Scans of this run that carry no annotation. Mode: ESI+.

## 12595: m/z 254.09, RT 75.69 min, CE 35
strong (>30%): 151.002 152.037 235.082 236.070
medium (5-30%): 108.983 166.858 182.808 188.076 197.154 210.023 212.065 217.201 218.124 225.275 236.916 238.952 240.305 245.865

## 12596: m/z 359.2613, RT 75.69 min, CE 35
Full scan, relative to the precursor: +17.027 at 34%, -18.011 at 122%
strong (>30%): 341.326
medium (5-30%): 251.308 265.235 323.304 327.145 349.948
weak (<5%): 161.059 187.119 202.989 211.226 253.290 271.311 296.226 330.299 331.285 340.152

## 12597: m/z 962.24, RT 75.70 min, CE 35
strong (>30%): 943.481 946.576 952.546
medium (5-30%): 464.694 927.859

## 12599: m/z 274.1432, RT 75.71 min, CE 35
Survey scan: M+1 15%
strong (>30%): 201.062 202.062
medium (5-30%): 134.947
weak (<5%): 136.021 173.884 175.969 257.088

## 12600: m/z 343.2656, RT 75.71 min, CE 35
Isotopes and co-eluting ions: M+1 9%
strong (>30%): 325.251
weak (<5%): 307.234

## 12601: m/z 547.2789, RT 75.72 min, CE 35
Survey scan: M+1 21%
strong (>30%): 274.212
medium (5-30%): 357.160 434.235 476.409 477.304 488.193 497.842 501.179 503.715 510.545 511.184 515.412 528.571 529.294
weak (<5%): 393.323 416.336 462.112 474.248

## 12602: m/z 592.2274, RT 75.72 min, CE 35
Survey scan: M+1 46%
strong (>30%): 416.303 418.396 574.273
medium (5-30%): 530.408 538.274 556.331
weak (<5%): 401.331 417.270 479.068 485.526 544.276 548.643 554.264

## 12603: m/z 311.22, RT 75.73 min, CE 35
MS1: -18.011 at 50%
strong (>30%): 293.156
medium (5-30%): 275.223
weak (<5%): 157.077 212.928 235.161 237.066 251.200

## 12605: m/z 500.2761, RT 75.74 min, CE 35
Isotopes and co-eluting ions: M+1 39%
strong (>30%): 359.345 482.285
weak (<5%): 285.332 439.288

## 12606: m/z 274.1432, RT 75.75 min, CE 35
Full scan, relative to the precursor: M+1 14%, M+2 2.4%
strong (>30%): 201.095 202.089
medium (5-30%): 136.008 176.012
weak (<5%): 134.949 173.975 257.143

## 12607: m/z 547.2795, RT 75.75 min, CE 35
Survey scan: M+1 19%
strong (>30%): 274.105
medium (5-30%): 201.098 269.050 381.180 402.713 462.391 501.324 515.295 528.116 529.073 530.417
weak (<5%): 318.986 357.262 361.845 393.393 443.361 483.286 510.698

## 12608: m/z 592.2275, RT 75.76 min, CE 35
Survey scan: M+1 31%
strong (>30%): 416.295 418.390 574.277
medium (5-30%): 401.057 417.249 556.288
weak (<5%): 474.365 538.352 547.827

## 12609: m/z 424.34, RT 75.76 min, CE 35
strong (>30%): 147.089 161.173 175.041 179.107 193.035 255.120 263.128 281.161 283.168 309.278 380.423 406.238
medium (5-30%): 135.027 137.174 241.181 294.946 383.152 407.328

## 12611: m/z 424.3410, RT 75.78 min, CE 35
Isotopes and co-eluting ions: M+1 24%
strong (>30%): 189.042 207.209 245.264 263.182 269.095
medium (5-30%): 139.068 146.976 149.050 165.155 177.161 178.886 192.983 255.251 281.325 295.216 311.242 365.176 380.337

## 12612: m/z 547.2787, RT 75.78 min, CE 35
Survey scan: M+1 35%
strong (>30%): 274.153
medium (5-30%): 500.366 528.650 529.391
weak (<5%): 358.367 416.476 437.301 462.488 473.364 484.207 489.394 498.876 509.208 511.540 520.651 531.306 538.673

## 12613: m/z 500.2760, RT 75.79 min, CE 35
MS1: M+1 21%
strong (>30%): 359.347 482.231
medium (5-30%): 439.202
weak (<5%): 184.928 267.224 285.282 387.173 391.066 463.968

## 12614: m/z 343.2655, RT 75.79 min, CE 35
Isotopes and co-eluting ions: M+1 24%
strong (>30%): 325.248
weak (<5%): 307.266

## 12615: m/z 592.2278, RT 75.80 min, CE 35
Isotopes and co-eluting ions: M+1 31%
strong (>30%): 416.267 418.235 574.267
medium (5-30%): 538.456 556.311
weak (<5%): 401.240 474.324 514.231 544.479 548.198

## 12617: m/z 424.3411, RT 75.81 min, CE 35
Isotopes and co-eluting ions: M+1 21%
strong (>30%): 161.155 175.202 189.176 193.111 263.274 269.074 281.293
medium (5-30%): 139.153 147.005 163.151 179.009 239.270 253.060 255.235 297.310 309.249 365.102 392.341

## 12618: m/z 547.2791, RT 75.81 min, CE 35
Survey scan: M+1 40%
strong (>30%): 201.202 275.130 365.076 381.216 392.484 435.309 513.167 520.403 530.309 539.449
medium (5-30%): 232.108 340.010 377.314 419.144 456.225 466.766 498.356 532.066

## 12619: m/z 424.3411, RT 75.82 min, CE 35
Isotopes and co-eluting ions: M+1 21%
strong (>30%): 165.206 175.068 245.217 246.248 263.223 264.282 318.866 369.397
medium (5-30%): 134.906 147.158 164.156 190.130 226.970 240.753 310.286 337.189 361.338 380.325

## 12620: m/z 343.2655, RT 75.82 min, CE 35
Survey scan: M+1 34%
strong (>30%): 325.258
weak (<5%): 307.276

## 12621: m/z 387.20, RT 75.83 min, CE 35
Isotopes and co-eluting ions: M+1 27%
strong (>30%): 327.195 331.168 368.410 369.321
medium (5-30%): 114.053 233.177 242.949 274.248 275.989 293.331 297.291 302.142 313.170 329.183 341.135 355.210 359.066 370.383

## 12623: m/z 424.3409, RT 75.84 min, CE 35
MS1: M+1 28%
strong (>30%): 245.215 263.240
medium (5-30%): 147.056 156.931 161.095 163.144 165.102 167.115 175.118 179.018 189.039 193.164 207.241 255.089 269.141 283.181 365.229 407.186

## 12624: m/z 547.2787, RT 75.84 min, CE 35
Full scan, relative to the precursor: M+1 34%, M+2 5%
strong (>30%): 274.215 275.258
medium (5-30%): 200.964 396.652 411.349 430.194 483.068 498.651 512.297 529.557 531.315 534.363
weak (<5%): 184.222 378.199 462.206 517.491 530.266 533.729

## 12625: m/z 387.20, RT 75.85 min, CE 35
strong (>30%): 113.994 233.144 369.233
medium (5-30%): 157.056 162.898 166.923 239.201 255.130 263.217 274.130 279.255 293.356 327.342 331.243 351.216 355.283 360.224 368.231

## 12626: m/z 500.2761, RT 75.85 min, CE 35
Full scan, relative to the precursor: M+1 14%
strong (>30%): 359.313 482.352
medium (5-30%): 267.280 285.332 387.223 439.338 464.381 473.171 481.719
weak (<5%): 328.165 357.130 455.407 465.436 469.124 474.348 483.300 492.173

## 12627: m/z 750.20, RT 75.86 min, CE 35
strong (>30%): 436.882 506.988 508.426 660.551 664.465 731.794 732.530 740.844
medium (5-30%): 311.341 489.452 523.304 574.962 598.420 617.496 670.504 682.248 700.572 714.591

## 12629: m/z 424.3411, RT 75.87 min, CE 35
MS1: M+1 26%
strong (>30%): 245.259 246.239 263.190
medium (5-30%): 147.004 160.986 162.929 175.071 179.121 189.135 193.176 255.240 264.317 269.232 283.047 296.298 309.165 365.372 407.338

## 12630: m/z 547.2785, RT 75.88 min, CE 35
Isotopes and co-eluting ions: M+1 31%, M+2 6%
strong (>30%): 274.201 275.186
medium (5-30%): 201.073 319.745 386.790 389.367 399.435 463.308 464.529 474.034 493.172 498.568 500.814 511.247 512.512 515.434 529.546 530.354

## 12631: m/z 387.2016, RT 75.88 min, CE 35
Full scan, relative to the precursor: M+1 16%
strong (>30%): 113.973 274.229 331.212 369.244
medium (5-30%): 182.004 215.077 225.128 233.153 284.067 285.093 312.989 327.279 328.247 337.354 346.318 351.139 355.089 359.241

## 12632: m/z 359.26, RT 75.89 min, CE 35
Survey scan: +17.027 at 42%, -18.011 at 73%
strong (>30%): 341.261
medium (5-30%): 251.201 265.325 331.274
weak (<5%): 163.145 233.119 278.948 296.204 313.212 315.312 316.241 317.340 327.212 332.140 343.088 344.121

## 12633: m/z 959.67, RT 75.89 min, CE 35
strong (>30%): 354.917 608.523 798.002 877.216 930.404 941.423
medium (5-30%): 366.194 378.305 605.096 625.774 696.308 784.535 794.619 805.120 809.575 856.693 915.707 942.466

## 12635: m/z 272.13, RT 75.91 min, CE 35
strong (>30%): 201.069
weak (<5%): 134.977 202.980 254.061

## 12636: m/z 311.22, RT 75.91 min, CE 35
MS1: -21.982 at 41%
strong (>30%): 293.151
medium (5-30%): 253.062 269.149 275.269
weak (<5%): 211.249 225.065 237.226 283.313 296.121

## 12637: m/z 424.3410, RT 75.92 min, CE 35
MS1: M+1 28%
strong (>30%): 147.087 156.981 163.138 166.113 175.124 176.066 179.100 189.211 190.141 193.175 247.280 255.069 256.049 264.273 270.123 309.277 366.228 408.265

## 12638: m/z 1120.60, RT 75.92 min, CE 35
strong (>30%): 715.924 883.637 933.477 989.962 1085.101
medium (5-30%): 815.919 946.183 966.042 1108.026

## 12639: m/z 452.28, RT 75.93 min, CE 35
strong (>30%): 311.319
medium (5-30%): 434.394
weak (<5%): 280.096

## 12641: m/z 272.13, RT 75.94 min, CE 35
strong (>30%): 201.005
weak (<5%): 135.042 172.976 202.898 253.965

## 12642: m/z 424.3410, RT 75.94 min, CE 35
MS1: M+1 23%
strong (>30%): 245.274 246.172 264.276 269.247 309.226
medium (5-30%): 157.028 166.057 180.163 190.230 193.038 204.189 227.230 252.848 284.356 368.115 408.111 408.992 410.962

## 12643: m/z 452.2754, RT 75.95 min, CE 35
strong (>30%): 311.265
medium (5-30%): 434.277
weak (<5%): 435.322

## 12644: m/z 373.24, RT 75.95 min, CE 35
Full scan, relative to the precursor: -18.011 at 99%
strong (>30%): 355.255
medium (5-30%): 196.920 244.278 248.900 265.250 279.333 281.231 313.078 327.251 341.275 345.285 356.403 357.934 359.245 366.278
weak (<5%): 186.957 329.777 336.710

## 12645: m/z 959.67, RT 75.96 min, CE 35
strong (>30%): 605.880 646.310 695.114 823.274 861.531 899.043 941.441
medium (5-30%): 671.214 922.809 942.205

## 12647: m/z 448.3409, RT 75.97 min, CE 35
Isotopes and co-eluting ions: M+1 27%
strong (>30%): 147.182 148.920 156.902 161.160 177.163 185.223 203.155 241.269 243.091 245.285 269.324 287.332 305.344 307.148 356.116 389.361 430.154 432.754

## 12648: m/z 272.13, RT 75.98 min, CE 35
strong (>30%): 200.998
weak (<5%): 135.084 173.006 203.016

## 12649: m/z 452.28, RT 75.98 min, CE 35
strong (>30%): 311.323
medium (5-30%): 434.285

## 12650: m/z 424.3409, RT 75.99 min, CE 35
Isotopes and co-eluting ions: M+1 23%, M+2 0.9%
strong (>30%): 145.006 148.003 161.045 175.109 176.185 189.093 194.166 247.297 264.184 284.115 408.263 409.330
medium (5-30%): 147.003 181.169 255.056 269.111 270.125 297.342

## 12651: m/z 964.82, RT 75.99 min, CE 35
strong (>30%): 324.971 331.250 415.404 656.507 768.023 801.189 810.350 866.044 915.457 949.556
medium (5-30%): 649.893 710.738 763.971 764.858 814.364 835.230 859.463 946.630

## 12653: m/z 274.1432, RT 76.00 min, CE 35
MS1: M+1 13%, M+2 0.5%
strong (>30%): 201.035
medium (5-30%): 135.021 174.993
weak (<5%): 173.022

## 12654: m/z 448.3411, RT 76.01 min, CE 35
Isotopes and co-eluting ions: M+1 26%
strong (>30%): 156.976 171.130 185.139 203.204 259.240 269.250 305.302
medium (5-30%): 145.004 146.970 161.022 162.991 188.955 191.075 199.147 245.245 287.321 389.350 438.741

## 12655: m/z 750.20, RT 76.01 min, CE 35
strong (>30%): 313.334 343.876 397.236 418.989 421.166 436.213 437.224 479.396 489.728 493.261 583.350 593.877 616.211 662.758 702.431 704.053 706.623 731.617

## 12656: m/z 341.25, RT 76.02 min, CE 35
strong (>30%): 323.237
weak (<5%): 134.990 210.930 231.151 247.087 281.175 305.361 309.168

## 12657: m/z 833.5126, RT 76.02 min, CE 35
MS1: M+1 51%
strong (>30%): 815.145 816.389
medium (5-30%): 251.110 268.070 563.317 567.384 574.300 616.682 652.932 664.441 748.424 771.319 782.696 801.160 803.305
weak (<5%): 229.260 718.629 761.603

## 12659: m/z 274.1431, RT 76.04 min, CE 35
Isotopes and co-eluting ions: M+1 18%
strong (>30%): 201.034
medium (5-30%): 134.898
weak (<5%): 144.975 172.993 175.015

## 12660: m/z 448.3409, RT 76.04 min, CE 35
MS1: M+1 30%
strong (>30%): 191.128 269.168
medium (5-30%): 135.051 156.939 161.032 177.083 202.948 213.120 227.165 259.218 287.234 319.224 333.324 377.885 388.417 389.289 416.456 421.227

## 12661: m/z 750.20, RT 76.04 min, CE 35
strong (>30%): 461.274 509.229 637.327 645.902 664.895 676.500 686.578 705.375 714.576 731.582
medium (5-30%): 437.174 441.949 481.156 493.489 571.401 613.733 662.242 677.125

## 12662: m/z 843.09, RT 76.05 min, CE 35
strong (>30%): 420.997 555.312 611.379 643.226 708.601 713.470 762.358 768.419 775.117 796.318 811.696 822.260 824.606 825.462
medium (5-30%): 783.471 798.091 807.903 814.831

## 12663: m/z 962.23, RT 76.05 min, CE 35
strong (>30%): 621.412 701.640 766.256 815.464 855.319 943.827 945.479
medium (5-30%): 449.158 497.219 623.283 708.703 732.608 819.313 861.874

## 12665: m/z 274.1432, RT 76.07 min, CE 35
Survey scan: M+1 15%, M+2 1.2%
strong (>30%): 201.063
medium (5-30%): 134.992
weak (<5%): 172.927 175.075

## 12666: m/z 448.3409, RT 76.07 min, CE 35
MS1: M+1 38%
strong (>30%): 147.143 157.148 161.007 171.164 185.013 259.272 269.171 287.269 305.178 319.089 389.273 393.155 403.275 431.377
medium (5-30%): 203.238 211.126 391.321 413.120

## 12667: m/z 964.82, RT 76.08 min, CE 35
strong (>30%): 349.037 600.334 627.831 819.510 908.429 929.047 931.659
medium (5-30%): 489.333 818.569 839.078 904.113 907.458 946.467

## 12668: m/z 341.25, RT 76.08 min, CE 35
strong (>30%): 323.248
medium (5-30%): 305.161
weak (<5%): 217.061 295.108 309.122 313.071

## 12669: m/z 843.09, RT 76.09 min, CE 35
strong (>30%): 468.563 526.680 778.835 824.555 825.690
medium (5-30%): 319.307 343.202 425.233 469.354 512.615 610.359 645.357 701.720 706.494 771.848 782.570 810.063
weak (<5%): 514.459

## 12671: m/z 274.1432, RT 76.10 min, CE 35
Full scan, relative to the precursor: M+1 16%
strong (>30%): 201.018 202.029
medium (5-30%): 134.999 136.031
weak (<5%): 174.065 175.158 176.029 257.207

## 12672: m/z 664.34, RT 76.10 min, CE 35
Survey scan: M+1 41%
strong (>30%): 580.445 628.371 646.311
medium (5-30%): 562.549 579.781 610.370
weak (<5%): 436.518 551.010 592.369 596.645 614.357 632.395 636.173

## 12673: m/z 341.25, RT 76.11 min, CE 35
strong (>30%): 323.343
medium (5-30%): 313.270
weak (<5%): 281.147 299.278 305.173 309.029

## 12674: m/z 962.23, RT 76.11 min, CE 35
strong (>30%): 351.027 416.316 474.145 584.366 708.102 872.336 897.590 915.137 919.375 948.132
medium (5-30%): 513.513 876.359

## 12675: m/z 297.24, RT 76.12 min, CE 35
strong (>30%): 279.203
medium (5-30%): 239.212 261.093
weak (<5%): 192.952 237.231 243.290 255.103

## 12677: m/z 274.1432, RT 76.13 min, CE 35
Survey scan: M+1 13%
strong (>30%): 201.027 202.098
medium (5-30%): 134.924 135.972
weak (<5%): 173.072 174.010 176.084 207.067 257.216

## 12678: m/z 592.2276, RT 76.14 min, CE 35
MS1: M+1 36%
strong (>30%): 416.327 418.283 574.317
medium (5-30%): 339.362 417.435 530.531 537.382 538.443 556.412
weak (<5%): 385.471 444.249 468.859 479.056 504.290 506.891 560.298 568.967 575.106

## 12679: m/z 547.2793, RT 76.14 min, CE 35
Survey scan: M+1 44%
strong (>30%): 274.112 529.322
medium (5-30%): 180.984 201.054 350.203 391.884 395.268 434.348 462.459 463.445 465.774 472.143 496.297 501.168 504.117 511.323 532.685 537.855

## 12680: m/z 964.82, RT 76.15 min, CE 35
strong (>30%): 816.664 879.110 880.543
medium (5-30%): 513.063 782.122

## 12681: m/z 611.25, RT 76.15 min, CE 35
strong (>30%): 476.335
medium (5-30%): 260.087 299.216 306.289 354.348 386.351 430.394 442.010 450.361 550.567 580.269 593.463
weak (<5%): 212.075 341.312 433.421 446.382 494.386 597.913

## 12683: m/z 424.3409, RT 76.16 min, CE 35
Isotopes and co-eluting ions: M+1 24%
strong (>30%): 174.985 245.284 263.232
medium (5-30%): 147.027 149.083 156.986 161.070 163.122 179.109 189.216 193.029 207.232 241.051 267.165 269.198 283.286 309.230 365.288

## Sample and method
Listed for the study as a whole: food metagenome, blank sample
MS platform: LTQ-FT (Thermo Fisher Scientific)
Sample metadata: organism: food metagenome; food: Pork sausage Vienna
Dataset: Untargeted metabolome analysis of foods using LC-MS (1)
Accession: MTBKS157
